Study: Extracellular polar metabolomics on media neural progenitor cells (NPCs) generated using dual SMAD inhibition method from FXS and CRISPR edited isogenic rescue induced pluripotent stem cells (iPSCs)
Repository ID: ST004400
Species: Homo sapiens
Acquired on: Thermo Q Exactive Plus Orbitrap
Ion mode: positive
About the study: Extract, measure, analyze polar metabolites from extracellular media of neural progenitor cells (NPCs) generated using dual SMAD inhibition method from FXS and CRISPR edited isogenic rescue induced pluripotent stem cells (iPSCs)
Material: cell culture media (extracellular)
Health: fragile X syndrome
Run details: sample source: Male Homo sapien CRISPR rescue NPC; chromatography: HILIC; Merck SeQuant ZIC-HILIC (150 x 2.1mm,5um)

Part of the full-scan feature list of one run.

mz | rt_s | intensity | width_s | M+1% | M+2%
315.187 | 753 | 2.6e5 | 19 | - | -
101.108 | 753 | 1.7e5 | 29 | - | -
316.189 | 753 | 1.7e5 | 17 | - | -
132.149 | 753 | 1.7e5 | 119 | - | -
82.066 | 753 | 1.5e5 | 27 | - | -
331.165 | 753 | 1.3e5 | 22 | - | -
250.176 | 753 | 1.2e5 | 26 | - | -
435.146 | 753 | 6.6e4 | 14 | - | -
176.139 | 753 | 5.8e4 | 13 | - | -
242.102 | 753 | 5.0e4 | 10 | - | -
280.186 | 754 | 4.3e5 | 30 | 14 | -
226.086 | 754 | 1.9e5 | 23 | - | -
173.128 | 754 | 1.5e5 | 52 | - | -
285.069 | 754 | 1.0e5 | 29 | - | -
267.112 | 754 | 9.7e4 | 9 | - | -
214.099 | 754 | 7.8e4 | 78 | - | -
100.051 | 754 | 5.6e4 | 36 | - | -
298.197 | 755 | 2.1e5 | 32 | - | -
231.181 | 755 | 1.0e5 | 22 | - | -
118.134 | 755 | 9.4e4 | 118 | - | -
359.163 | 755 | 8.3e4 | 19 | - | -
195.134 | 755 | 5.4e4 | 10 | - | -
147.084 | 755 | 5.3e4 | 22 | - | -
88.095 | 757 | 1.1e5 | 141 | - | -
167.118 | 757 | 7.5e4 | 24 | - | -
239.160 | 757 | 6.3e4 | 63 | - | -
137.071 | 758 | 3.0e5 | 9 | - | -
282.202 | 758 | 1.7e5 | 141 | - | -
185.128 | 758 | 1.2e5 | 73 | - | -
190.086 | 758 | 8.1e4 | 49 | - | -
147.108 | 758 | 8.1e4 | 7 | - | -
231.069 | 758 | 8.0e4 | 26 | - | -
146.137 | 758 | 7.9e4 | 24 | - | -
161.092 | 758 | 6.7e4 | 63 | - | -
209.128 | 758 | 6.3e4 | 17 | - | -
203.081 | 758 | 6.0e4 | 22 | - | -
130.134 | 758 | 5.8e4 | 20 | - | -
328.207 | 758 | 5.4e4 | 16 | - | -
207.076 | 758 | 4.3e4 | 7 | - | -
365.105 | 760 | 3.3e5 | 6 | - | -
